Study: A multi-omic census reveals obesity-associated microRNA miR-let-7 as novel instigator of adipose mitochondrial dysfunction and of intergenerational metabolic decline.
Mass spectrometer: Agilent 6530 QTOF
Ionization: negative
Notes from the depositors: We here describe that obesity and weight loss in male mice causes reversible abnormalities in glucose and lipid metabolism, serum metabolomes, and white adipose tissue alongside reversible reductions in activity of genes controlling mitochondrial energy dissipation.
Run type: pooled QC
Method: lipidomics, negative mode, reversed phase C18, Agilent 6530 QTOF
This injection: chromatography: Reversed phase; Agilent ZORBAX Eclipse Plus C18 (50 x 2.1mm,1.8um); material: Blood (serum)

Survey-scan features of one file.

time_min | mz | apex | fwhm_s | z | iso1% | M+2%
0.89 | 335.146 | 2.0e3 | 8 | - | - | -
0.90 | 570.338 | 2.2e3 | 4 | - | - | -
0.90 | 1116.138 | 1.7e3 | 3 | - | - | -
0.90 | 645.381 | 1.6e3 | 9 | - | - | -
0.90 | 183.139 | 1.6e3 | 7 | - | - | -
0.91 | 689.177 | 3.1e3 | 8 | - | - | -
0.91 | 381.232 | 2.6e3 | 5 | - | - | -
0.92 | 545.016 | 2.2e3 | 16 | - | - | -
0.92 | 601.352 | 2.1e3 | 11 | - | - | -
0.92 | 539.323 | 1.2e3 | 5 | - | - | -
0.92 | 116.973 | 2.9e3 | 10 | - | - | -
0.92 | 577.330 | 2.7e3 | 9 | - | - | -
0.92 | 469.030 | 2.5e3 | 12 | - | - | -
0.92 | 425.257 | 1.8e3 | 6 | - | - | -
0.92 | 132.869 | 1.5e3 | 16 | - | - | -
0.93 | 634.335 | 3.2e3 | 6 | 1 | 43 | -
0.93 | 225.061 | 2.8e3 | 4 | - | - | -
0.93 | 341.114 | 2.7e3 | 12 | - | - | -
0.93 | 353.210 | 1.9e3 | 6 | - | - | -
0.93 | 538.998 | 1.8e3 | 13 | - | - | -
0.93 | 267.195 | 1.7e3 | 6 | - | - | -
0.93 | 417.037 | 1.6e3 | 5 | - | - | -
0.93 | 551.033 | 1.3e3 | 5 | - | - | -
0.93 | 621.001 | 1.3e3 | 4 | - | - | -
0.93 | 610.349 | 1.2e3 | 9 | - | - | -
0.93 | 423.151 | 1.2e3 | 4 | - | - | -
0.94 | 335.035 | 2.5e3 | 11 | - | - | -
0.94 | 373.015 | 2.3e3 | 8 | - | - | -
0.94 | 353.215 | 2.0e3 | 4 | - | - | -
0.94 | 209.006 | 2.0e3 | 12 | - | - | -
0.94 | 165.043 | 1.9e3 | 5 | - | - | -
0.94 | 340.125 | 1.9e3 | 7 | - | - | -
0.94 | 255.013 | 1.7e3 | 6 | - | - | -
0.94 | 219.004 | 1.6e3 | 17 | - | - | -
0.94 | 311.173 | 1.3e3 | 5 | - | - | -
0.94 | 359.189 | 1.3e3 | 5 | - | - | -
0.94 | 674.414 | 1.2e3 | 5 | - | - | -
0.95 | 253.033 | 3.2e3 | 15 | - | - | -
0.95 | 269.093 | 2.9e3 | 17 | - | - | -
0.95 | 388.254 | 2.7e3 | 6 | - | - | -
0.95 | 653.301 | 2.3e3 | 5 | - | - | -
0.95 | 509.289 | 1.5e3 | 7 | - | - | -
0.95 | 777.492 | 1.4e3 | 7 | 1 | 53 | -
0.95 | 430.157 | 1.2e3 | 13 | - | - | -
0.95 | 482.152 | 1.2e3 | 11 | - | - | -
0.95 | 447.043 | 1.1e3 | 7 | - | - | -
0.96 | 375.183 | 3.2e3 | 23 | - | - | -
0.96 | 101.005 | 3.1e3 | 8 | - | - | -
0.96 | 306.027 | 2.2e3 | 74 | - | - | -
0.96 | 217.123 | 2.1e3 | 4 | - | - | -
0.96 | 233.027 | 1.7e3 | 5 | - | - | -
0.96 | 456.996 | 1.6e3 | 11 | - | - | -
0.96 | 329.020 | 1.5e3 | 14 | - | - | -
0.96 | 231.050 | 1.1e3 | 3 | - | - | -
0.97 | 336.183 | 2.3e3 | 7 | - | - | -
0.97 | 279.236 | 2.0e3 | 3 | - | - | -
0.97 | 900.341 | 1.6e3 | 7 | - | - | -
0.97 | 303.000 | 1.5e3 | 7 | - | - | -
0.97 | 495.296 | 1.4e3 | 5 | - | - | -
0.97 | 180.973 | 1.4e3 | 8 | - | - | -
0.97 | 480.295 | 1.2e3 | 3 | - | - | -
0.97 | 185.044 | 1.2e3 | 20 | - | - | -
0.97 | 401.191 | 2.3e3 | 4 | - | - | -
0.97 | 197.051 | 2.3e3 | 8 | - | - | -
0.97 | 283.034 | 2.2e3 | 29 | - | - | -
0.97 | 181.009 | 2.0e3 | 28 | - | - | -
0.97 | 753.188 | 2.0e3 | 7 | 1 | 36 | -
0.97 | 818.338 | 1.9e3 | 11 | - | - | -
0.97 | 294.184 | 1.7e3 | 4 | - | - | -
0.97 | 496.294 | 1.1e3 | 7 | - | - | -
0.98 | 630.388 | 2.5e3 | 5 | - | - | -
0.98 | 283.037 | 2.5e3 | 5 | - | - | -
0.98 | 292.031 | 2.1e3 | 6 | - | - | -
0.98 | 450.264 | 1.9e3 | 5 | - | - | -
0.98 | 824.360 | 1.5e3 | 8 | - | - | -
0.98 | 557.325 | 1.5e3 | 6 | - | - | -
0.98 | 179.015 | 1.3e3 | 12 | - | - | -
0.98 | 335.220 | 1.3e3 | 6 | - | - | -
0.99 | 733.465 | 2.1e3 | 7 | - | - | -
0.99 | 353.220 | 2.0e3 | 5 | - | - | -
0.99 | 570.319 | 2.0e3 | 8 | - | - | -
0.99 | 365.035 | 1.3e3 | 10 | - | - | -
0.99 | 459.255 | 1.3e3 | 12 | - | - | -
0.99 | 217.163 | 1.2e3 | 5 | - | - | -
0.99 | 499.263 | 1.2e3 | 3 | - | - | -
1.00 | 271.229 | 2.9e3 | 7 | - | - | -
1.00 | 151.000 | 2.7e3 | 12 | - | - | -
1.00 | 605.348 | 2.5e3 | 4 | - | - | -
1.00 | 221.024 | 2.4e3 | 9 | - | - | -
1.00 | 415.302 | 1.6e3 | 6 | - | - | -
1.00 | 499.272 | 1.5e3 | 4 | - | - | -
1.00 | 571.326 | 1.3e3 | 9 | - | - | -
1.00 | 647.353 | 1.2e3 | 10 | 1 | 67 | -
1.00 | 646.349 | 1.2e3 | 6 | - | - | -
1.00 | 211.064 | 1.1e3 | 4 | - | - | -
1.01 | 475.219 | 2.8e3 | 11 | - | - | -
1.01 | 235.170 | 2.6e3 | 6 | - | - | -
1.01 | 563.331 | 2.1e3 | 7 | - | - | -
1.01 | 209.154 | 2.1e3 | 4 | - | - | -
1.01 | 138.021 | 1.4e3 | 22 | - | - | -
1.01 | 239.127 | 1.4e3 | 21 | - | - | -
1.01 | 337.223 | 1.4e3 | 5 | - | - | -
1.01 | 183.007 | 1.4e3 | 19 | - | - | -
1.01 | 598.343 | 1.3e3 | 13 | - | - | -
1.01 | 351.213 | 1.3e3 | 3 | - | - | -
1.01 | 762.438 | 1.1e3 | 4 | - | - | -
1.02 | 568.330 | 2.7e3 | 11 | - | - | -
1.02 | 209.156 | 2.6e3 | 5 | - | - | -
1.02 | 300.009 | 1.9e3 | 14 | - | - | -
1.02 | 128.035 | 1.3e3 | 25 | - | - | -
1.02 | 1080.003 | 1.3e3 | 5 | - | - | -
1.02 | 533.284 | 1.2e3 | 2 | - | - | -
1.02 | 185.155 | 2.5e3 | 4 | - | - | -
1.02 | 419.274 | 1.9e3 | 6 | - | - | -
1.02 | 506.276 | 1.4e3 | 5 | - | - | -
1.02 | 451.274 | 1.4e3 | 7 | - | - | -
1.02 | 559.298 | 1.3e3 | 4 | - | - | -
1.02 | 161.046 | 1.1e3 | 7 | - | - | -
1.03 | 569.333 | 1.7e3 | 13 | - | - | -
1.03 | 599.358 | 1.5e3 | 4 | - | - | -
1.03 | 817.202 | 1.4e3 | 5 | - | - | -
1.03 | 314.981 | 1.4e3 | 16 | - | - | -
1.04 | 217.121 | 2.1e3 | 7 | - | - | -
1.04 | 353.214 | 1.9e3 | 3 | - | - | -
1.04 | 239.067 | 1.4e3 | 3 | - | - | -
1.04 | 510.306 | 1.1e3 | 14 | - | - | -
1.05 | 505.282 | 3.1e3 | 5 | - | - | -
1.05 | 564.330 | 2.4e3 | 10 | - | - | -
1.05 | 1179.678 | 2.4e3 | 9 | 1 | 63 | 36
1.05 | 267.157 | 1.4e3 | 6 | - | - | -
1.05 | 473.278 | 1.3e3 | 10 | - | - | -
1.05 | 267.193 | 1.2e3 | 4 | - | - | -
1.05 | 1227.678 | 1.1e3 | 7 | - | - | -
1.06 | 689.432 | 2.0e3 | 7 | 1 | 62 | -
1.06 | 135.032 | 1.8e3 | 10 | - | - | -
1.06 | 800.417 | 1.6e3 | 5 | - | - | -
1.06 | 212.101 | 1.5e3 | 26 | - | - | -
1.06 | 1169.679 | 1.4e3 | 8 | 1 | 76 | -
1.06 | 455.244 | 1.4e3 | 2 | - | - | -
1.06 | 774.442 | 1.2e3 | 6 | - | - | -
1.06 | 1261.682 | 1.2e3 | 9 | 1 | 75 | -
1.06 | 425.235 | 2.9e3 | 5 | - | - | -
1.06 | 292.030 | 2.8e3 | 8 | - | - | -
1.06 | 185.155 | 2.6e3 | 4 | - | - | -
1.06 | 760.339 | 2.5e3 | 10 | - | - | -
1.06 | 718.414 | 2.0e3 | 3 | - | - | -
1.06 | 303.004 | 1.9e3 | 8 | - | - | -
1.06 | 1043.610 | 1.2e3 | 6 | 1 | 77 | -
1.06 | 720.429 | 1.1e3 | 5 | - | - | -
1.06 | 1641.005 | 1.1e3 | 4 | 1 | 87 | -
1.06 | 1285.682 | 1.1e3 | 8 | - | - | -
1.07 | 221.155 | 3.2e3 | 10 | - | - | -
1.07 | 294.181 | 2.4e3 | 15 | - | - | -
1.07 | 645.403 | 2.0e3 | 10 | - | - | -
1.07 | 1203.679 | 1.7e3 | 9 | 1 | 85 | -
1.07 | 625.166 | 1.1e3 | 9 | - | - | -
1.08 | 708.351 | 3.2e3 | 10 | - | - | -
1.08 | 766.356 | 1.7e3 | 7 | - | - | -
1.08 | 656.337 | 1.3e3 | 7 | - | - | -
1.08 | 483.246 | 1.3e3 | 2 | - | - | -
1.08 | 355.223 | 1.3e3 | 2 | - | - | -
1.08 | 646.398 | 1.2e3 | 4 | - | - | -
1.08 | 397.234 | 1.1e3 | 3 | - | - | -
1.09 | 279.231 | 2.5e3 | 12 | - | - | -
1.09 | 1019.609 | 1.2e3 | 10 | - | - | -
1.09 | 249.977 | 1.2e3 | 8 | - | - | -
1.09 | 288.018 | 1.2e3 | 13 | - | - | -
1.09 | 784.335 | 1.1e3 | 8 | - | - | -
1.09 | 269.132 | 1.1e3 | 6 | - | - | -
1.10 | 475.212 | 2.2e3 | 3 | - | - | -
1.10 | 583.295 | 2.1e3 | 6 | - | - | -
1.10 | 519.291 | 1.6e3 | 6 | - | - | -
1.10 | 133.035 | 1.4e3 | 16 | - | - | -
1.10 | 219.000 | 1.3e3 | 5 | - | - | -
1.10 | 449.150 | 1.2e3 | 15 | - | - | -
1.10 | 761.341 | 1.2e3 | 9 | - | - | -
1.10 | 361.162 | 1.1e3 | 11 | - | - | -
1.11 | 155.004 | 2.9e3 | 35 | - | - | -
1.11 | 195.083 | 2.1e3 | 5 | - | - | -
1.11 | 730.415 | 1.5e3 | 8 | 1 | 61 | -
1.11 | 335.034 | 1.4e3 | 2 | - | - | -
1.11 | 381.247 | 1.4e3 | 6 | - | - | -
1.11 | 239.124 | 1.3e3 | 8 | - | - | -
1.11 | 157.122 | 1.3e3 | 27 | - | - | -
1.11 | 567.337 | 1.2e3 | 9 | - | - | -
1.11 | 513.300 | 1.1e3 | 5 | - | - | -
1.11 | 303.159 | 1.1e3 | 4 | - | - | -
1.11 | 351.216 | 2.7e3 | 5 | - | - | -
1.11 | 629.358 | 1.8e3 | 15 | - | - | -
1.11 | 353.208 | 1.7e3 | 4 | - | - | -
1.11 | 280.157 | 1.2e3 | 2 | - | - | -
1.11 | 202.035 | 1.1e3 | 14 | - | - | -
1.12 | 309.176 | 2.7e3 | 14 | 1 | 27 | -
1.12 | 674.391 | 2.6e3 | 7 | - | - | -
1.12 | 113.990 | 2.4e3 | 28 | - | - | -
1.12 | 756.397 | 2.2e3 | 5 | 1 | 47 | -
1.12 | 159.980 | 2.1e3 | 15 | - | - | -
1.12 | 121.033 | 1.9e3 | 39 | - | - | -
1.12 | 352.214 | 1.8e3 | 30 | - | - | -
1.12 | 158.938 | 1.2e3 | 20 | - | - | -
